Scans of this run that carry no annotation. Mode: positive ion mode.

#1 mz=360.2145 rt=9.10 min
peaks = [(115.050,9),(116.071,11),(122.058,7),(130.086,5),(138.088,7),(139.050,8),(141.103,9),(142.051,6),(153.064,7),(155.115,15),(165.012,5),(167.046,6),(167.080,8),(169.096,8),(170.113,6),(183.115,8),(184.099,7),(185.067,5),(193.132,7),(199.085,5),(201.123,100),(202.126,15),(209.056,6),(209.085,9),(214.043,5),(214.095,5),(232.107,5),(233.127,7),(247.108,7),(249.082,12),(253.058,5),(273.118,5),(277.991,5),(296.198,6),(340.055,5),(342.085,9)]

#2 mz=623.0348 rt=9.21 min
peaks = [(125.990,5),(289.940,5),(290.925,3),(291.938,3),(329.956,4),(331.953,11),(351.958,8),(353.957,5),(373.965,4),(393.969,21),(395.965,4),(413.977,12),(415.967,12),(455.986,16),(457.986,5),(475.992,21),(477.987,34),(478.986,5),(540.004,90),(541.006,10),(558.014,24),(623.031,100)]

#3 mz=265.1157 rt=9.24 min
peaks = [(105.035,5),(109.030,10),(122.061,6),(123.090,8),(124.071,6),(129.022,6),(134.043,16),(134.068,6),(135.088,9),(149.069,7),(150.055,10),(153.090,5),(154.052,6),(165.021,9),(173.006,6),(174.053,6),(176.085,5),(182.048,100),(183.038,6),(183.057,7),(187.128,9),(191.047,7),(194.047,5),(195.095,7),(201.104,6),(202.021,6),(204.074,8),(206.054,6),(214.005,8),(220.037,9),(221.130,6),(222.103,11),(223.184,6),(224.141,14),(247.089,7),(248.109,9)]

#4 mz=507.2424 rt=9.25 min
peaks = [(116.070,3),(130.087,5),(131.032,3),(136.079,8),(152.032,5),(155.076,3),(186.075,4),(187.108,7),(190.032,3),(208.089,3),(211.136,4),(215.021,3),(215.079,3),(217.135,4),(221.103,4),(229.086,4),(229.149,4),(245.135,3),(246.094,3),(263.103,6),(264.120,4),(265.115,100),(266.116,30),(267.129,22),(268.152,3),(271.110,3),(283.075,3),(283.120,4),(284.130,3),(294.147,3),(340.155,3),(364.136,3),(383.079,3),(391.127,4),(447.093,4),(468.086,3)]

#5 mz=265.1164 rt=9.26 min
peaks = [(96.993,7),(103.054,6),(127.086,5),(134.028,6),(134.045,20),(135.051,4),(135.094,7),(138.048,5),(139.072,5),(140.029,6),(142.081,6),(144.986,5),(152.035,6),(153.089,5),(160.112,6),(161.101,5),(164.115,4),(165.023,12),(165.066,6),(167.028,7),(171.019,6),(178.001,5),(181.072,5),(182.049,100),(189.104,7),(190.123,5),(218.052,6),(220.139,5),(221.133,9),(232.088,5),(235.116,5),(236.158,4),(246.065,6),(248.100,5),(249.085,5),(263.116,4)]

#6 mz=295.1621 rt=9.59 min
peaks = [(95.084,6),(96.066,6),(105.981,7),(119.059,5),(120.077,7),(129.052,5),(138.096,10),(139.114,6),(140.068,4),(146.047,5),(147.081,6),(154.084,5),(160.108,5),(164.069,4),(164.991,5),(165.043,5),(166.082,6),(174.080,6),(178.051,4),(180.002,4),(180.068,6),(182.079,100),(182.160,5),(183.084,16),(195.076,5),(196.094,37),(197.100,13),(207.079,4),(214.075,5),(222.190,5),(230.088,5),(230.168,4),(234.088,5),(249.151,6),(277.154,8),(295.164,94)]

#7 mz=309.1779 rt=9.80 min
peaks = [(120.080,3),(121.082,4),(123.074,3),(126.055,3),(137.093,3),(142.987,3),(149.104,3),(152.053,3),(154.083,5),(156.080,6),(159.004,4),(175.053,4),(177.097,5),(178.086,6),(181.031,3),(183.052,3),(184.095,4),(188.072,3),(192.063,4),(195.113,3),(196.096,76),(197.097,5),(205.928,3),(222.127,3),(236.170,3),(247.175,4),(260.883,3),(263.163,3),(264.174,5),(283.188,3),(290.148,4),(290.891,3),(302.127,3),(307.145,5),(307.191,4),(309.177,100)]

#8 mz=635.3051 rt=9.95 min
peaks = [(144.991,8),(156.097,6),(159.089,9),(166.050,7),(170.060,6),(175.109,6),(182.077,5),(185.095,5),(186.098,5),(188.077,6),(209.118,13),(214.115,5),(238.139,5),(240.139,5),(257.141,6),(268.159,5),(285.090,5),(303.145,5),(305.093,6),(310.151,6),(323.155,5),(327.066,5),(328.147,6),(329.006,8),(329.146,100),(330.154,23),(331.152,10),(346.026,6),(353.137,6),(361.039,6),(373.146,6),(377.112,5),(447.186,5),(455.221,6),(494.152,6),(520.137,6)]

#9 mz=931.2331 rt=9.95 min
peaks = [(104.999,5),(163.058,5),(189.075,6),(243.016,13),(292.113,5),(294.113,5),(295.111,6),(306.038,6),(347.089,6),(365.114,11),(427.058,13),(437.171,6),(456.149,5),(459.193,5),(462.726,8),(484.156,5),(498.074,5),(525.886,5),(527.154,11),(528.176,6),(539.151,7),(544.126,5),(556.180,5),(576.303,6),(589.114,22),(607.119,17),(623.328,7),(632.122,6),(745.792,6),(769.190,55),(770.181,24),(771.169,8),(798.317,6),(871.333,6),(929.369,7),(931.233,100)]

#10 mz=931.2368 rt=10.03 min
peaks = [(174.043,8),(185.128,7),(187.053,7),(189.081,7),(243.028,17),(254.084,7),(258.100,7),(269.050,7),(286.885,7),(380.189,7),(404.169,8),(417.157,7),(427.059,27),(428.064,13),(446.176,9),(458.275,7),(474.278,7),(481.190,7),(505.190,9),(521.234,7),(527.159,34),(528.151,8),(559.290,10),(568.120,8),(569.208,8),(582.216,7),(589.104,13),(607.114,14),(665.250,9),(750.241,7),(769.178,82),(770.181,11),(830.355,7),(892.343,7),(896.206,7),(931.228,100)]

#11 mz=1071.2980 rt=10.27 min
peaks = [(97.027,5),(98.983,8),(109.033,7),(132.059,5),(141.053,6),(206.000,7),(214.119,6),(220.112,7),(240.141,5),(243.025,100),(244.034,12),(246.033,5),(364.063,5),(365.190,5),(374.214,6),(405.079,49),(406.096,10),(423.088,15),(470.262,5),(473.177,5),(516.672,6),(520.196,6),(567.125,11),(576.147,6),(585.203,5),(610.232,6),(626.283,6),(634.134,5),(674.062,5),(719.142,7),(730.194,6),(730.243,5),(739.329,5),(748.205,5),(900.334,6),(954.206,5)]

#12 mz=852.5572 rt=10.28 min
peaks = [(111.119,5),(149.135,3),(158.070,4),(171.085,4),(188.091,11),(206.106,4),(208.089,4),(213.057,4),(220.033,5),(221.030,4),(226.120,4),(237.021,3),(271.156,4),(280.102,3),(305.079,5),(333.065,5),(334.246,3),(438.208,4),(469.096,4),(507.310,4),(519.231,6),(520.904,3),(538.201,3),(549.419,6),(549.491,100),(550.457,5),(550.501,15),(551.503,9),(552.071,4),(569.316,4),(629.070,3),(647.154,4),(686.255,4),(687.140,3),(713.240,4),(836.476,4)]

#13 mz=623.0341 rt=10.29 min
peaks = [(269.933,5),(274.931,4),(287.945,4),(289.945,6),(290.925,5),(291.940,4),(311.945,4),(329.957,4),(331.955,14),(349.961,4),(351.960,7),(353.955,4),(373.967,4),(391.975,3),(393.969,19),(413.976,11),(415.970,14),(455.987,17),(457.982,4),(475.993,24),(477.989,30),(478.984,5),(540.007,83),(541.011,8),(558.016,24),(623.034,100)]

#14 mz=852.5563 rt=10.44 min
peaks = [(123.116,4),(124.124,5),(137.137,6),(143.063,4),(153.966,4),(170.081,4),(188.091,10),(206.825,4),(220.034,6),(229.152,4),(236.083,4),(237.223,6),(238.247,4),(239.228,4),(242.286,4),(266.163,4),(268.061,7),(286.068,12),(335.101,4),(346.101,4),(395.246,4),(431.134,4),(451.275,4),(452.166,4),(476.263,3),(524.128,4),(549.382,4),(549.489,100),(550.491,34),(551.500,8),(552.506,5),(610.248,4),(736.309,4),(768.517,7),(798.536,5),(852.566,5)]

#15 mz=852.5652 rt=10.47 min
peaks = [(95.082,4),(111.115,5),(164.917,4),(170.079,4),(178.091,4),(188.092,8),(204.183,4),(213.206,4),(220.033,7),(237.222,4),(239.238,4),(242.035,3),(284.108,5),(304.081,4),(311.242,4),(361.219,4),(371.228,4),(414.191,3),(424.136,3),(424.170,3),(431.127,3),(440.175,3),(493.260,3),(507.162,4),(510.141,4),(549.486,100),(550.487,40),(551.495,12),(595.259,3),(715.266,4),(754.232,3)]

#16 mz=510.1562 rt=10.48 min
peaks = [(107.051,9),(121.080,7),(142.935,9),(151.003,7),(198.128,8),(198.973,7),(201.127,6),(216.978,33),(223.090,9),(225.127,6),(228.085,6),(259.108,6),(259.151,6),(263.156,7),(269.153,8),(273.973,7),(276.179,7),(283.012,6),(287.944,9),(294.132,7),(294.177,8),(297.116,6),(299.158,11),(300.053,100),(301.052,20),(317.171,10),(323.141,9),(372.136,7),(373.154,9),(377.161,6),(381.160,6),(400.136,7),(464.270,7),(465.141,11),(492.155,8),(510.153,23)]

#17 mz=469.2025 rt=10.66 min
peaks = [(139.073,7),(139.087,10),(153.107,7),(159.037,6),(173.079,10),(178.093,6),(183.115,6),(188.052,9),(195.069,13),(198.034,6),(207.002,6),(209.081,7),(211.104,8),(217.102,7),(221.088,6),(222.136,6),(231.117,7),(241.158,6),(281.100,51),(282.082,6),(283.073,7),(297.130,15),(298.062,7),(311.173,7),(312.280,6),(314.152,13),(326.990,6),(367.128,8),(377.150,6),(383.175,14),(384.181,6),(401.063,6),(422.114,7),(425.271,11),(453.012,6),(469.205,100)]

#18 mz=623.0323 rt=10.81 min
peaks = [(245.939,4),(289.941,5),(290.930,6),(291.933,4),(331.953,12),(351.957,9),(353.954,4),(393.970,24),(413.978,15),(415.975,12),(455.986,15),(457.986,4),(475.989,23),(477.990,42),(478.985,5),(540.005,100),(541.008,13),(558.014,29),(623.030,100)]

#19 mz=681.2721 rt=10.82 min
peaks = [(112.112,6),(143.075,4),(165.056,4),(173.080,8),(193.030,4),(203.096,5),(209.081,5),(223.005,6),(315.132,16),(317.129,4),(365.184,4),(365.266,4),(367.207,4),(369.128,5),(369.230,4),(380.228,4),(393.994,6),(426.317,6),(437.199,6),(472.151,4),(486.160,4),(545.210,4),(545.272,7),(579.264,5),(589.265,6),(591.281,21),(592.283,10),(594.301,4),(622.021,10),(623.053,4),(635.276,12),(636.512,4),(677.462,5),(678.450,5),(679.459,21),(681.274,100)]

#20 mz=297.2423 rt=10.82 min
peaks = [(95.075,10),(106.993,9),(107.089,12),(109.100,21),(112.079,11),(123.040,11),(135.089,12),(140.030,9),(155.106,11),(166.121,11),(174.072,11),(192.033,11),(201.119,16),(210.007,9),(210.187,11),(212.158,11),(220.130,13),(224.086,11),(225.045,28),(225.122,9),(227.020,16),(227.044,13),(238.112,21),(248.981,16),(251.149,11),(265.023,56),(266.021,13),(266.997,35),(267.998,25),(277.207,11),(281.047,45),(281.156,10),(282.053,11),(283.028,100),(284.035,29),(285.022,10)]

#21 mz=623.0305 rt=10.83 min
peaks = [(125.993,5),(269.937,4),(287.950,4),(289.944,6),(290.932,5),(311.952,4),(329.956,4),(331.953,13),(333.945,5),(351.959,9),(353.958,7),(393.970,23),(411.982,4),(413.976,11),(415.972,12),(455.987,17),(457.984,4),(475.992,19),(477.990,27),(478.988,4),(540.007,82),(541.005,10),(558.015,27),(623.033,100)]

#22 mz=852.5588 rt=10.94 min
peaks = [(95.087,4),(188.091,12),(220.037,6),(239.239,5),(268.056,4),(304.080,4),(549.486,100),(550.490,39),(551.493,8),(768.513,4)]

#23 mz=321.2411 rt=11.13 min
peaks = [(99.011,3),(123.091,10),(135.094,4),(145.105,3),(149.133,4),(275.250,24),(276.250,9),(303.242,100),(304.246,14),(305.250,3),(319.219,6)]

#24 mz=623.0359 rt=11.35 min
peaks = [(125.991,4),(269.940,5),(289.942,8),(292.926,4),(311.947,4),(331.954,12),(333.948,3),(351.966,7),(352.944,5),(373.962,4),(391.978,5),(393.970,21),(413.977,13),(415.975,13),(455.988,15),(457.978,4),(475.991,18),(477.988,31),(540.007,81),(541.009,13),(558.018,24),(559.016,4),(623.033,100)]

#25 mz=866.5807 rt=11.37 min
peaks = [(106.064,7),(117.099,5),(118.095,7),(127.150,5),(188.084,15),(206.100,8),(211.096,6),(213.089,5),(220.037,12),(233.213,4),(247.100,6),(301.119,5),(304.072,18),(313.277,8),(319.091,5),(322.203,5),(378.934,5),(431.184,5),(436.350,6),(530.156,4),(549.482,7),(561.492,63),(562.301,6),(562.487,21),(563.506,100),(564.504,31),(565.504,14),(566.491,7),(567.496,5),(570.137,7),(579.372,6),(587.552,7),(595.289,5),(622.244,6),(783.546,6),(863.342,6)]

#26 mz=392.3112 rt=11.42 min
peaks = [(121.098,3),(122.050,3),(135.043,3),(142.967,3),(145.032,6),(174.987,4),(179.183,3),(181.045,4),(182.125,3),(192.029,3),(223.074,4),(227.047,3),(229.052,5),(232.028,3),(240.993,3),(248.160,3),(250.183,25),(251.178,8),(259.115,3),(264.199,14),(266.138,3),(269.070,3),(270.968,4),(279.043,4),(279.139,5),(301.058,4),(304.133,3),(306.149,3),(320.234,3),(335.104,3),(347.317,3),(367.187,3),(375.232,3),(375.308,8),(390.299,44),(392.316,100)]

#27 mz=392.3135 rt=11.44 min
peaks = [(97.066,4),(99.046,2),(120.076,2),(154.047,3),(163.039,2),(163.060,2),(180.081,3),(184.100,2),(187.020,2),(200.026,2),(201.024,3),(205.074,2),(210.109,2),(218.071,2),(225.048,2),(228.128,2),(236.167,6),(246.049,3),(250.177,31),(251.165,2),(251.188,3),(252.181,2),(263.100,2),(264.193,11),(290.187,2),(294.135,2),(305.210,2),(314.112,2),(330.167,2),(331.115,2),(334.152,2),(335.206,2),(376.223,2),(390.297,25),(392.314,100)]

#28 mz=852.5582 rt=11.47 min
peaks = [(188.091,8),(220.036,13),(239.236,4),(286.072,3),(304.078,4),(549.490,100),(550.493,34),(551.498,12),(768.517,3)]

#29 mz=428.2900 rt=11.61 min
peaks = [(109.106,8),(122.060,5),(127.039,6),(132.068,6),(132.975,7),(133.001,9),(137.023,6),(149.101,7),(177.158,5),(189.014,5),(210.080,8),(210.180,6),(222.135,7),(223.098,6),(235.979,6),(251.182,7),(255.162,6),(266.180,6),(269.129,7),(270.151,8),(278.140,5),(280.188,6),(284.150,6),(298.159,14),(308.082,7),(311.049,5),(312.167,6),(366.139,6),(368.253,6),(369.251,6),(375.297,5),(386.153,7),(392.315,100),(393.303,7),(393.335,8),(428.294,10)]

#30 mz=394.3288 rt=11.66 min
peaks = [(121.104,1),(129.066,2),(146.056,1),(149.022,2),(149.093,1),(151.145,2),(153.003,1),(165.032,2),(186.096,2),(192.111,2),(201.078,2),(221.077,1),(224.051,2),(224.145,1),(227.196,2),(244.072,1),(258.024,2),(264.062,2),(278.086,1),(281.258,2),(291.063,1),(291.164,1),(300.159,1),(311.126,2),(325.281,1),(336.225,4),(348.147,2),(352.039,2),(352.379,1),(374.292,2),(375.086,1),(375.301,1),(392.320,12),(394.330,100)]

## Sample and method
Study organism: Colostethus panamansis
Acquired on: maXis
Sample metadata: extract: ethyl acetate; medium: R2A broth; setting: dorsal skin
Data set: 3D molecular cartography of the Panamanian rocket frog Colostethus panamansis (Dendrobatidae)
